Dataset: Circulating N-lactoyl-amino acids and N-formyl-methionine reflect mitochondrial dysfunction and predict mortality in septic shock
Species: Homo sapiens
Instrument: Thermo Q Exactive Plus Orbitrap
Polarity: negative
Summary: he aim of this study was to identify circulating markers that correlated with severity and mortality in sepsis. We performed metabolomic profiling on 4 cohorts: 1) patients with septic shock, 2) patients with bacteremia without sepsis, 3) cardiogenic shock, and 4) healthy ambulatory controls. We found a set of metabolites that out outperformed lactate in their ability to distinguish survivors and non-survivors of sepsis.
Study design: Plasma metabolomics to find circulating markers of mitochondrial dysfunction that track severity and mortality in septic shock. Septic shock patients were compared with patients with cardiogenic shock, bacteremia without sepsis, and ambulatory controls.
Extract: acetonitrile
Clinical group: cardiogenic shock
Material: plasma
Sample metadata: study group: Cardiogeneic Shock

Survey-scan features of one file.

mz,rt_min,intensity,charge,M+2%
370.156,5.20,2.8e5,-,-
152.056,5.20,2.7e5,-,-
104.062,5.20,2.5e5,-,-
86.052,5.20,2.1e5,-,-
113.993,5.20,2.0e5,-,-
195.051,5.20,2.0e5,-,-
183.060,5.20,1.9e5,-,-
267.079,5.20,1.8e5,-,-
86.001,5.20,1.6e5,-,-
226.057,5.20,1.5e5,-,-
341.109,5.20,1.2e5,-,-
282.119,5.21,4.4e5,-,-
215.043,5.21,3.4e5,-,-
204.051,5.21,2.3e5,-,-
288.140,5.21,2.1e5,-,-
205.052,5.21,2.1e5,-,-
282.084,5.21,1.6e5,-,-
243.124,5.21,1.2e5,-,-
124.040,5.21,7.6e4,-,-
321.113,5.23,5.7e5,-,-
553.189,5.23,5.2e5,-,-
547.168,5.23,4.6e5,1,-
277.087,5.23,3.9e5,-,-
223.057,5.23,2.5e5,-,-
162.041,5.23,2.3e5,-,-
235.020,5.23,1.6e5,-,-
171.027,5.23,1.5e5,-,-
193.072,5.23,1.4e5,-,-
160.062,5.23,1.1e5,-,-
123.902,5.23,1.0e5,-,-
125.018,5.25,5.4e5,-,-
142.020,5.25,5.0e5,-,-
559.208,5.25,2.5e5,-,-
133.014,5.25,2.5e5,-,-
134.977,5.25,2.0e5,-,-
135.082,5.25,1.8e5,-,-
121.014,5.25,1.6e5,-,-
125.036,5.25,1.1e5,-,-
166.984,5.25,7.4e4,-,-
189.003,5.27,7.0e5,-,-
353.105,5.27,6.9e5,-,-
278.070,5.27,5.8e5,-,-
319.067,5.27,5.5e5,-,-
342.119,5.27,3.5e5,-,-
225.055,5.27,1.5e5,-,-
158.082,5.27,1.4e5,-,-
82.954,5.27,1.2e5,-,-
278.124,5.29,8.7e5,-,-
183.029,5.29,7.0e5,-,-
286.025,5.29,4.9e5,-,-
284.145,5.29,3.9e5,-,-
343.995,5.29,2.7e5,-,-
112.999,5.29,2.5e5,-,-
181.001,5.29,2.5e5,-,-
379.069,5.29,2.4e5,-,-
117.929,5.29,1.8e5,-,-
209.030,5.29,1.3e5,-,-
199.007,5.29,1.1e5,-,-
100.004,5.29,8.7e4,-,-
96.970,5.29,8.1e4,-,-
143.107,5.29,6.3e4,-,-
191.020,5.31,5.3e5,-,-
329.099,5.31,3.6e5,-,-
187.097,5.31,2.9e5,-,-
225.088,5.31,1.4e5,-,-
211.028,5.31,1.3e5,-,-
312.823,5.31,1.3e5,-,-
283.264,5.31,9.7e4,-,-
123.008,5.31,9.2e4,-,-
92.025,5.31,8.7e4,-,-
87.020,5.31,8.4e4,-,-
147.030,5.33,4.1e5,-,-
322.083,5.33,3.2e5,-,-
156.012,5.33,9.1e4,-,-
372.130,5.35,7.1e5,-,-
379.145,5.35,6.4e5,-,-
359.120,5.35,4.2e5,-,-
264.998,5.35,2.6e5,-,-
106.041,5.35,5.3e4,-,-
84.009,5.37,4.2e5,-,-
88.041,5.37,3.7e5,-,-
282.119,5.37,2.0e5,-,-
91.051,5.37,9.7e4,-,-
236.861,5.37,9.3e4,-,-
137.024,5.37,7.3e4,-,-
90.010,5.37,6.9e4,-,-
181.072,5.39,6.8e5,-,-
156.923,5.39,3.6e5,-,-
435.031,5.39,3.2e5,-,-
217.012,5.39,1.7e5,-,-
339.052,5.39,7.6e4,-,-
343.074,5.41,5.5e5,-,-
277.033,5.41,3.0e5,-,-
190.011,5.41,2.8e5,-,-
200.033,5.41,2.7e5,-,-
168.991,5.41,2.3e5,-,-
441.051,5.41,1.7e5,-,-
283.053,5.41,1.5e5,-,-
170.970,5.41,1.4e5,-,-
172.001,5.41,1.1e5,-,-
233.007,5.41,1.0e5,-,-
212.033,5.41,8.1e4,-,-
259.022,5.41,7.1e4,-,-
491.860,5.41,6.1e4,-,-
156.968,5.43,5.4e5,-,-
238.994,5.43,4.7e5,-,-
157.011,5.43,2.8e5,-,-
454.899,5.43,2.7e5,-,-
143.970,5.43,2.5e5,-,-
436.946,5.43,1.2e5,-,-
382.956,5.43,9.4e4,-,-
294.960,5.43,7.8e4,-,-
509.889,5.43,6.9e4,-,-
113.000,5.43,6.6e4,-,-
742.777,5.43,6.0e4,-,-
102.038,5.43,5.2e4,-,-
336.971,5.45,6.3e5,1,14
157.014,5.45,5.5e5,-,-
550.877,5.45,5.4e5,1,49
454.919,5.45,5.1e5,-,-
434.948,5.45,4.9e5,-,-
156.969,5.45,4.7e5,-,-
338.929,5.45,4.7e5,-,-
433.906,5.45,4.3e5,-,-
354.924,5.45,4.2e5,-,-
132.946,5.45,4.0e5,-,-
650.851,5.45,1.9e5,-,-
240.952,5.45,1.6e5,-,-
412.907,5.45,1.6e5,-,-
134.944,5.45,1.5e5,-,-
340.927,5.45,1.2e5,-,-
435.905,5.45,1.0e5,-,-
533.881,5.45,7.7e4,-,-
71.877,5.45,7.2e4,-,-
737.792,5.45,4.6e4,-,-
588.834,5.47,7.5e5,1,51
490.857,5.47,7.0e5,-,-
784.787,5.47,5.2e5,1,53
256.947,5.47,4.3e5,-,-
648.853,5.47,3.1e5,-,-
436.906,5.47,2.7e5,-,-
882.765,5.47,2.5e5,-,-
842.829,5.47,2.4e5,1,65
606.863,5.47,1.9e5,-,-
650.876,5.47,1.8e5,-,-
884.759,5.47,1.3e5,-,-
980.742,5.47,1.1e5,-,-
391.896,5.47,1.0e5,-,-
690.809,5.47,8.8e4,-,-
438.904,5.47,8.2e4,-,-
97.965,5.47,8.0e4,-,-
630.901,5.47,7.3e4,-,-
284.978,5.47,5.4e4,-,-
452.902,5.49,8.7e5,1,-
101.061,5.49,8.3e5,-,-
744.853,5.49,7.6e5,1,53
356.940,5.49,5.5e5,-,-
108.013,5.49,4.4e5,-,-
205.989,5.49,4.1e5,-,-
604.865,5.49,4.1e5,-,-
296.901,5.49,3.9e5,-,-
552.896,5.49,3.7e5,-,-
237.953,5.49,3.2e5,-,-
315.041,5.49,2.8e5,-,-
492.855,5.49,2.5e5,-,-
158.067,5.49,2.1e5,-,-
532.925,5.49,2.1e5,-,-
214.955,5.49,2.0e5,-,-
531.883,5.49,1.8e5,-,-
132.067,5.49,1.5e5,-,-
314.931,5.49,1.1e5,-,-
534.883,5.49,1.0e5,-,-
258.964,5.49,1.0e5,-,-
296.918,5.49,9.9e4,-,-
199.038,5.49,9.7e4,-,-
510.884,5.49,9.6e4,-,-
230.043,5.49,8.9e4,-,-
352.722,5.49,7.6e4,-,-
356.922,5.49,6.9e4,-,-
97.977,5.51,5.0e5,-,-
158.070,5.51,2.2e5,-,-
155.923,5.51,2.2e5,-,-
171.006,5.51,1.3e5,-,-
293.919,5.51,1.2e5,-,-
122.960,5.51,1.1e5,-,-
113.001,5.51,7.7e4,-,-
130.051,5.53,8.3e5,-,-
484.956,5.53,8.1e5,-,-
437.938,5.53,6.1e5,-,-
91.047,5.53,5.0e5,-,-
675.902,5.53,4.6e5,-,-
678.912,5.53,4.4e5,-,-
157.001,5.53,4.4e5,-,-
228.028,5.53,4.1e5,-,-
579.924,5.53,4.1e5,-,-
582.934,5.53,3.0e5,-,-
535.915,5.53,2.5e5,-,-
538.925,5.53,2.4e5,-,-
579.904,5.53,2.3e5,-,-
187.014,5.53,2.1e5,-,-
680.913,5.53,2.1e5,-,-
344.969,5.53,2.0e5,-,-
187.108,5.53,2.0e5,-,-
421.907,5.53,1.8e5,-,-
677.902,5.53,1.8e5,-,-
611.960,5.53,1.7e5,-,-
88.049,5.53,1.6e5,-,-
718.847,5.53,1.5e5,-,-
91.021,5.53,1.4e5,-,-
717.835,5.53,1.4e5,-,-
375.008,5.53,1.3e5,-,-
88.013,5.53,1.1e5,-,-
519.883,5.53,1.1e5,-,-
257.055,5.53,1.1e5,-,-
617.860,5.53,9.4e4,-,-
522.893,5.53,7.9e4,-,-
172.012,5.55,8.7e5,-,-
169.002,5.55,7.6e5,-,-
339.961,5.55,7.4e5,-,-
173.053,5.55,7.1e5,-,-
170.043,5.55,6.9e5,-,-
342.971,5.55,6.8e5,-,-
313.021,5.55,6.3e5,-,-
319.041,5.55,6.0e5,-,-
514.995,5.55,5.7e5,-,-
508.974,5.55,5.1e5,-,-
440.948,5.55,5.0e5,-,-
609.962,5.55,4.6e5,-,-
416.005,5.55,4.4e5,-,-
187.997,5.55,4.2e5,-,-
191.007,5.55,4.1e5,-,-
92.048,5.55,3.9e5,-,-
175.012,5.55,3.9e5,-,-
170.033,5.55,3.9e5,-,-
172.002,5.55,3.8e5,-,-
89.038,5.55,3.7e5,-,-
202.080,5.55,3.7e5,-,-
144.007,5.55,3.5e5,-,-
513.982,5.55,3.3e5,-,-
323.929,5.55,3.0e5,-,-
219.051,5.55,3.0e5,-,-
199.070,5.55,2.7e5,-,-
244.994,5.55,2.5e5,-,-
241.984,5.55,2.4e5,-,-
612.971,5.55,2.3e5,-,-
326.939,5.55,2.3e5,-,-
715.837,5.55,1.8e5,-,-
205.090,5.55,1.6e5,-,-
341.959,5.55,1.5e5,-,-
481.928,5.55,1.5e5,-,-
119.045,5.55,1.1e5,-,-
260.084,5.57,6.3e5,-,-
219.038,5.57,5.6e5,-,-
147.017,5.57,3.4e5,-,-
190.025,5.57,2.0e5,-,-
260.065,5.57,1.5e5,-,-
213.039,5.57,1.2e5,-,-
288.984,5.57,1.2e5,-,-
274.124,5.59,4.7e5,-,-
326.016,5.59,2.9e5,-,-
423.993,5.59,2.6e5,-,-
168.018,5.59,2.2e5,-,-
168.078,5.59,2.0e5,-,-
210.029,5.59,1.5e5,-,-
226.075,5.59,1.5e5,-,-
156.012,5.59,8.7e4,-,-
266.055,5.59,7.5e4,-,-
179.038,5.61,6.2e5,-,-
277.134,5.61,4.5e5,-,-
201.124,5.61,4.4e5,-,-
115.051,5.61,3.9e5,-,-
208.065,5.61,2.4e5,-,-
238.093,5.61,2.1e5,-,-
229.085,5.61,1.7e5,-,-
144.067,5.61,1.1e5,-,-
267.090,5.61,1.1e5,-,-
197.093,5.61,1.0e5,-,-
448.846,5.61,1.0e5,-,-
139.000,5.61,9.2e4,-,-
184.073,5.61,9.1e4,-,-
492.837,5.61,8.4e4,-,-
125.024,5.61,8.3e4,-,-
145.051,5.61,7.2e4,-,-
163.061,5.61,7.0e4,-,-
129.019,5.62,7.1e5,-,-
85.004,5.62,4.9e5,-,-
157.055,5.62,3.9e5,-,-
252.892,5.62,3.6e5,-,-
211.075,5.62,2.3e5,-,-
350.869,5.62,2.2e5,-,-
95.025,5.62,1.3e5,-,-
191.056,5.62,9.7e4,-,-
394.859,5.62,9.0e4,-,-
109.041,5.62,8.9e4,-,-
254.891,5.62,8.9e4,-,-
244.113,5.62,7.1e4,-,-
134.047,5.62,5.1e4,-,-
248.064,5.64,4.6e5,-,-
245.054,5.64,4.5e5,-,-
116.960,5.64,4.2e5,-,-
150.023,5.64,2.4e5,-,-
286.060,5.64,1.8e5,-,-
95.986,5.64,1.6e5,-,-
154.062,5.64,5.9e4,-,-
105.019,5.66,3.6e5,-,-
112.040,5.66,1.4e5,-,-
283.264,5.66,7.1e4,-,-
145.014,5.68,7.2e5,-,-
426.961,5.70,4.9e5,-,-
442.992,5.72,8.5e5,-,-
116.972,5.72,8.3e5,-,-
223.029,5.72,7.9e5,-,-
334.049,5.72,7.8e5,-,-
337.060,5.72,7.3e5,-,-
590.967,5.72,6.9e5,-,-
209.054,5.72,6.0e5,-,-
70.339,5.72,5.6e5,-,-
524.995,5.72,5.3e5,-,-
508.964,5.72,4.9e5,-,-
252.046,5.72,4.7e5,-,-
255.056,5.72,4.4e5,-,-
582.980,5.72,3.7e5,-,-
174.037,5.72,2.8e5,-,-
918.979,5.72,2.7e5,-,-
142.015,5.72,2.4e5,-,-
106.986,5.74,5.1e5,-,-
895.017,5.74,3.0e5,-,-
650.053,5.76,8.6e5,-,-
141.934,5.76,7.3e5,-,-
141.004,5.76,6.6e5,-,-
768.521,5.76,2.9e5,-,-
444.036,5.76,2.8e5,-,-
73.002,5.76,1.6e5,-,-
71.160,5.76,1.1e5,-,-
566.043,5.78,8.5e5,-,-
140.108,5.78,6.6e5,-,-
648.045,5.78,5.5e5,-,-
705.985,5.78,3.2e5,-,-
616.019,5.80,3.6e5,-,-
645.016,5.80,3.5e5,-,-
118.969,5.80,2.9e5,-,-
961.548,5.80,2.6e5,-,-
576.998,5.80,2.1e5,-,-
345.027,5.80,2.0e5,-,-
455.013,5.82,8.7e5,-,-
127.997,5.82,8.3e5,-,-
780.000,5.82,7.6e5,1,-
717.043,5.82,7.4e5,-,-
768.021,5.82,5.9e5,-,-
76.257,5.82,5.2e5,-,-
469.057,5.82,4.7e5,-,-
79.451,5.82,4.3e5,-,-
97.027,5.82,4.3e5,-,-
932.025,5.82,3.7e5,-,-
903.506,5.82,3.4e5,-,-
862.506,5.82,2.7e5,-,-
292.003,5.82,2.5e5,-,-
362.981,5.82,2.4e5,-,-
710.482,5.82,2.3e5,-,-
183.014,5.82,2.1e5,-,-
891.526,5.82,1.9e5,-,-
82.114,5.82,1.4e5,-,-
523.063,5.84,7.1e5,-,-
171.027,5.84,7.1e5,-,-
387.006,5.84,6.3e5,-,-
809.022,5.84,6.1e5,2,-
657.498,5.84,5.5e5,-,-
155.033,5.84,4.7e5,-,-
386.993,5.84,4.2e5,-,-
619.020,5.84,3.8e5,-,-
469.001,5.84,3.4e5,-,-
897.507,5.84,3.0e5,-,-
605.066,5.84,3.0e5,-,-
545.045,5.84,2.7e5,-,-
659.002,5.84,2.2e5,-,-
955.987,5.84,2.1e5,-,-
511.026,5.84,1.8e5,-,-
891.025,5.86,4.5e5,-,-
304.847,5.86,4.4e5,-,-
222.910,5.86,4.0e5,-,-
944.006,5.86,3.5e5,-,-
686.519,5.86,1.9e5,-,-
117.019,5.87,3.2e5,-,-
308.031,5.87,3.2e5,-,-
743.045,5.89,4.4e5,-,-
374.014,5.89,2.6e5,-,-
226.027,5.89,1.9e5,-,-
801.086,5.91,8.6e5,-,-
210.050,5.91,7.1e5,-,-
661.042,5.91,5.4e5,-,-
140.109,5.91,5.1e5,-,-
223.035,5.91,4.9e5,-,-
920.045,5.91,3.6e5,-,-
81.991,5.91,3.1e5,-,-
883.088,5.91,3.0e5,-,-
228.062,5.91,3.0e5,-,-
280.979,5.91,2.4e5,-,-
109.041,5.91,1.3e5,-,-
577.059,5.93,4.5e5,-,-
305.084,5.93,2.7e5,-,-
